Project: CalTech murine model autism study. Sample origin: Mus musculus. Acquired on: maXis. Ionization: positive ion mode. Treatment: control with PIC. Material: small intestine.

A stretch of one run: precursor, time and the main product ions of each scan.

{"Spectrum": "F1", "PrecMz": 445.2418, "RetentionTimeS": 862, "productMz": [445.239, 443.283, 353.679, 443.339, 390.216, 90.978, 80.948, 353.170, 390.714, 362.169, 246.087, 331.664, 341.192, 357.211, 390.174, 399.226, 180.876, 354.674, 443.393, 352.653, 209.168, 276.880, 311.009, 362.669, 272.943, 426.040, 306.904, 409.226, 82.943, 410.730, 442.708, 210.038, 216.927, 292.088, 132.984, 191.141], "intensity": [100, 21, 19, 15, 13, 12, 11, 11, 11, 9, 8, 8, 8, 7, 7, 7, 7, 7, 7, 6, 6, 6, 6, 6, 6, 6, 5, 5, 5, 5, 5, 5, 5, 5, 4, 4]}

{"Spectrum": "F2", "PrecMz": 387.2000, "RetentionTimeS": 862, "productMz": [387.202, 385.251, 341.192, 218.914, 345.904, 90.977, 316.997, 101.074, 177.956, 343.768, 367.251, 332.820, 384.928, 217.069, 82.944, 339.214, 216.923, 275.118, 283.159, 184.982, 158.014, 242.879, 222.860, 250.882, 120.985, 383.258], "intensity": [100, 47, 14, 10, 7, 7, 7, 6, 6, 6, 6, 6, 5, 5, 5, 5, 4, 4, 4, 4, 4, 3, 3, 3, 2, 2]}

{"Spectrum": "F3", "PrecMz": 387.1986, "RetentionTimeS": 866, "productMz": [387.199, 385.256, 341.195, 90.978, 218.913, 216.919, 330.971, 289.185, 208.912, 385.105, 80.950, 158.019, 211.019, 342.768, 385.160, 237.147, 180.847, 358.883, 151.048, 175.949, 198.859, 259.045, 385.348, 95.001, 320.866, 385.191, 278.968, 283.160, 286.859, 301.136, 238.843, 299.138, 344.135, 189.012, 367.011], "intensity": [100, 34, 16, 11, 6, 5, 5, 5, 4, 4, 4, 4, 4, 4, 4, 4, 3, 3, 3, 3, 3, 3, 3, 3, 3, 3, 3, 3, 3, 3, 2, 2, 2, 2, 2]}

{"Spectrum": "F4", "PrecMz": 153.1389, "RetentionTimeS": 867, "productMz": [153.139, 153.111, 152.085, 152.173, 152.124], "intensity": [100, 11, 6, 5, 2]}

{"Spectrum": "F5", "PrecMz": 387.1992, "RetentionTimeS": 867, "productMz": [387.199, 385.255, 80.947, 341.189, 216.931, 347.097, 385.178, 218.918, 365.185, 245.004, 300.904, 191.004, 101.894, 220.850, 339.256, 169.103, 171.027, 222.862, 384.022, 132.097, 318.998, 342.974, 352.256, 218.054, 367.072, 249.143, 304.979], "intensity": [100, 36, 12, 9, 6, 6, 6, 6, 6, 5, 5, 4, 4, 4, 4, 4, 4, 4, 4, 3, 3, 3, 3, 3, 3, 3, 2]}

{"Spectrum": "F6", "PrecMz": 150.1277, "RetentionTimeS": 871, "productMz": [150.129, 82.944, 80.947, 147.094, 135.103, 111.053], "intensity": [100, 12, 5, 4, 3, 3]}

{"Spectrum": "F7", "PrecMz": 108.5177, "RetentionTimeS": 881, "productMz": [98.013, 97.009, 106.013, 107.013, 87.004, 77.997, 88.005], "intensity": [100, 64, 53, 35, 19, 18, 9]}

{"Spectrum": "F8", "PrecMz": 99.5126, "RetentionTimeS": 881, "productMz": [97.010, 98.007, 88.005, 78.998, 94.028, 87.001, 96.012, 89.005, 90.942], "intensity": [100, 19, 17, 10, 4, 3, 3, 3, 2]}

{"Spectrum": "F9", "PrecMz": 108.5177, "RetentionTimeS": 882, "productMz": [98.013, 87.005, 96.010, 105.012, 95.011, 97.011, 99.014, 88.005, 91.023, 85.007, 77.999, 79.948, 99.090, 79.937, 106.996, 97.944, 100.113, 104.890], "intensity": [100, 81, 81, 34, 27, 26, 22, 15, 8, 7, 6, 6, 5, 5, 5, 5, 5, 4]}

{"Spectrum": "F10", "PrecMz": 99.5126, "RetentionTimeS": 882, "productMz": [97.010, 88.004, 96.009, 87.005, 98.006, 89.003, 97.093, 90.947], "intensity": [100, 32, 24, 22, 19, 4, 2, 2]}

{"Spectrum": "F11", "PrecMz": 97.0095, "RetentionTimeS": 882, "productMz": [87.003, 94.515, 95.507, 86.503, 77.999], "intensity": [100, 27, 25, 23, 21]}

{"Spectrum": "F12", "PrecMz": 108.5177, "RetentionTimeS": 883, "productMz": [87.004, 96.010, 98.012, 86.010, 77.998, 99.013, 106.015, 97.009, 100.012, 95.012, 105.001, 90.947, 95.028, 100.956, 97.947], "intensity": [100, 62, 37, 9, 8, 7, 7, 6, 5, 4, 3, 3, 3, 2, 2]}

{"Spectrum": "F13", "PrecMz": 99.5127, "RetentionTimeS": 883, "productMz": [97.010, 87.005, 96.009, 98.006, 88.005, 88.022, 79.001, 89.003, 86.979, 89.948, 87.106, 74.939, 90.948], "intensity": [100, 53, 53, 17, 15, 7, 6, 6, 5, 4, 3, 3, 2]}

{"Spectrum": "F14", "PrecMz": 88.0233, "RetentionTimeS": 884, "productMz": [77.999, 86.004], "intensity": [100, 90]}

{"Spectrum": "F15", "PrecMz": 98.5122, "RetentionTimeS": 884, "productMz": [87.005, 96.010, 97.010, 95.012, 86.008, 88.000, 90.947, 88.026, 95.094, 94.957, 92.945, 84.946], "intensity": [100, 85, 64, 16, 10, 8, 6, 5, 5, 4, 3, 3]}

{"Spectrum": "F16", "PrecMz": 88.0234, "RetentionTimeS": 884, "productMz": [77.998, 86.506, 86.002], "intensity": [100, 87, 60]}

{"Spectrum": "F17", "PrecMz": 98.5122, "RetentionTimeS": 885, "productMz": [96.010, 87.004, 97.011, 86.007, 90.949, 90.012, 88.024, 88.007, 77.998, 86.026, 78.999, 95.012], "intensity": [100, 90, 23, 7, 7, 4, 4, 4, 4, 3, 3, 3]}

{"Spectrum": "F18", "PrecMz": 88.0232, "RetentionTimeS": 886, "productMz": [86.005, 77.999, 80.950, 86.026], "intensity": [100, 71, 31, 28]}

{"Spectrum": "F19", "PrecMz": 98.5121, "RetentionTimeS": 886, "productMz": [96.009, 87.004, 97.010, 77.998, 95.012, 88.006, 90.950, 86.006, 88.989, 77.979], "intensity": [100, 81, 13, 10, 7, 6, 6, 5, 2, 2]}

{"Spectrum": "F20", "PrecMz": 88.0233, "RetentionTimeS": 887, "productMz": [86.006, 77.999, 85.987, 77.000], "intensity": [100, 18, 15, 11]}

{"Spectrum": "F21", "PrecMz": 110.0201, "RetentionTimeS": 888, "productMz": [87.004, 96.010, 99.013, 98.014, 86.006, 105.015, 77.999, 110.021, 108.018, 99.947, 95.011, 88.005, 90.947, 97.010], "intensity": [100, 77, 31, 13, 11, 9, 6, 5, 5, 4, 4, 3, 2, 2]}

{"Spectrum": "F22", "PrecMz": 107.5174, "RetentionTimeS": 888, "productMz": [86.007, 96.008, 98.014, 93.019, 95.011, 99.019, 87.004, 97.953, 105.017, 84.018, 91.953, 90.889], "intensity": [100, 96, 42, 39, 30, 27, 18, 16, 15, 13, 12, 8]}

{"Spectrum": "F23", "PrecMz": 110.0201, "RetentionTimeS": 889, "productMz": [87.004, 96.010, 99.013, 98.014, 105.015, 86.007, 110.020, 78.000, 95.011, 97.010, 108.019, 99.947, 90.948, 88.005, 107.021], "intensity": [100, 87, 36, 14, 8, 6, 6, 5, 5, 4, 4, 3, 3, 2, 2]}

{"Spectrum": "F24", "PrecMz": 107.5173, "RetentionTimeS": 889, "productMz": [86.007, 96.010, 87.004, 95.012, 104.015, 98.015, 105.015, 93.944, 84.016, 88.023, 94.013, 90.948, 97.010, 99.947, 77.996, 105.895], "intensity": [100, 81, 63, 38, 35, 31, 30, 14, 12, 11, 11, 9, 9, 9, 7, 7]}

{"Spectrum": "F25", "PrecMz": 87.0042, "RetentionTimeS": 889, "productMz": [84.014, 87.004, 83.923], "intensity": [100, 49, 45]}

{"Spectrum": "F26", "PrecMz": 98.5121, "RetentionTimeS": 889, "productMz": [96.009, 87.004, 86.006, 95.011, 90.948, 77.998, 97.009], "intensity": [100, 83, 9, 8, 4, 2, 2]}

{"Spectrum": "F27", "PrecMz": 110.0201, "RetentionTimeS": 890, "productMz": [87.004, 96.009, 99.013, 98.014, 86.007, 95.012, 105.014, 99.948, 97.009, 108.018, 77.999, 110.019, 90.948, 107.019], "intensity": [100, 72, 35, 21, 9, 8, 8, 4, 4, 4, 4, 2, 2, 2]}

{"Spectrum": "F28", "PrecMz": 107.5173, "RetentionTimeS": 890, "productMz": [95.013, 86.006, 96.010, 87.006, 93.020, 93.007, 96.941], "intensity": [100, 84, 72, 28, 13, 10, 10]}

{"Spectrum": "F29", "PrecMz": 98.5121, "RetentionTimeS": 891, "productMz": [96.010, 87.004, 86.007, 90.948, 95.011, 77.998, 97.009, 90.009], "intensity": [100, 88, 7, 5, 5, 4, 3, 2]}

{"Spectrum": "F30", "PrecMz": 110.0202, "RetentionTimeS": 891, "productMz": [87.004, 96.009, 99.013, 98.014, 105.015, 77.999, 86.007, 110.020, 95.012, 97.010, 108.019, 99.948, 90.947, 107.020], "intensity": [100, 88, 30, 12, 12, 12, 6, 6, 5, 5, 3, 3, 2, 2]}

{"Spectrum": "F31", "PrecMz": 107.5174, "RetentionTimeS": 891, "productMz": [95.010, 86.006, 96.010, 93.021, 98.014, 97.932, 85.007, 87.007, 100.006, 97.004, 105.021, 98.950, 77.999], "intensity": [100, 74, 67, 32, 32, 22, 17, 17, 17, 14, 14, 13, 11]}

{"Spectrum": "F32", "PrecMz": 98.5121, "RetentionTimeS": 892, "productMz": [96.009, 87.004, 90.947, 77.999, 95.011, 86.006, 88.006, 97.011], "intensity": [100, 88, 9, 6, 6, 5, 4, 4]}

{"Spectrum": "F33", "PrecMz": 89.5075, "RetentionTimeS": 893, "productMz": [87.004, 86.006, 77.998], "intensity": [100, 10, 4]}

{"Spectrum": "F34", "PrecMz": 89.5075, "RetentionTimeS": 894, "productMz": [87.004, 86.007], "intensity": [100, 7]}

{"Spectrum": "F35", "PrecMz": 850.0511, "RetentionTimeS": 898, "productMz": [808.006, 850.049, 675.986, 563.974, 175.987, 808.985, 750.497, 451.959, 472.961, 543.969, 432.954, 583.968, 391.940, 432.771, 454.936, 713.714, 810.038, 481.969, 808.317, 310.196, 359.953, 258.945, 245.937, 675.854, 171.967, 162.962, 339.944, 452.932, 676.951, 282.207, 581.681, 808.263, 635.977, 176.942, 300.930, 319.920], "intensity": [100, 77, 26, 17, 16, 13, 13, 11, 11, 10, 10, 9, 9, 8, 8, 8, 8, 8, 8, 8, 8, 8, 7, 7, 7, 7, 7, 7, 7, 7, 6, 6, 6, 6, 6, 6]}

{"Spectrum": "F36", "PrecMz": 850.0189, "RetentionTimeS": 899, "productMz": [808.000, 808.999, 251.937, 807.384, 666.779, 446.768, 705.146, 233.933, 785.979, 808.454, 761.592], "intensity": [100, 17, 4, 3, 3, 2, 2, 2, 2, 2, 2]}

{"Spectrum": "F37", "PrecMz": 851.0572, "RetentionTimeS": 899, "productMz": [807.998, 675.986, 809.002, 563.975, 543.962, 807.916, 234.969, 451.959, 693.976, 695.994, 635.974, 676.971, 175.993, 370.985, 811.036, 583.976, 286.746, 320.920, 411.939, 299.922, 728.959, 204.893, 328.965, 618.203, 656.947, 195.999, 245.946, 303.769, 400.013, 552.036, 810.026, 184.075, 655.973, 815.826, 155.982, 161.930], "intensity": [100, 38, 21, 16, 11, 11, 11, 10, 10, 10, 10, 9, 9, 8, 8, 8, 7, 7, 7, 7, 7, 7, 6, 6, 6, 6, 6, 6, 6, 6, 6, 6, 6, 6, 6, 6]}

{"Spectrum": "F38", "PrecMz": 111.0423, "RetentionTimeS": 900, "productMz": [87.005, 96.010, 97.011, 99.950, 90.947, 95.012, 107.015, 78.000, 98.008, 105.016, 99.013, 108.953, 88.006], "intensity": [100, 47, 17, 12, 5, 5, 5, 4, 4, 3, 3, 3, 2]}

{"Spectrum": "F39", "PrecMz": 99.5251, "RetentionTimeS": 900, "productMz": [87.005, 96.010, 90.948, 97.011, 98.005, 88.005, 77.998, 81.938, 82.998, 89.938, 97.952], "intensity": [100, 55, 20, 12, 10, 9, 4, 3, 3, 3, 3]}

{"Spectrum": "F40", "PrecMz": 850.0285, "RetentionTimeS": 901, "productMz": [807.998, 675.979, 319.935, 245.936, 543.962, 809.022, 359.944, 635.962, 431.939, 460.983, 563.968, 339.938, 320.918, 725.548, 290.783, 321.923, 299.908, 242.016, 256.967, 461.998, 472.959, 706.278, 136.032, 607.719, 693.998, 155.986, 229.924, 246.939, 523.957, 254.974, 267.918, 368.980, 428.777, 440.013, 495.947, 785.286], "intensity": [100, 23, 19, 18, 15, 15, 13, 11, 10, 9, 9, 8, 8, 6, 6, 6, 6, 6, 6, 6, 5, 5, 5, 5, 5, 5, 5, 5, 5, 5, 5, 5, 5, 5, 5, 5]}
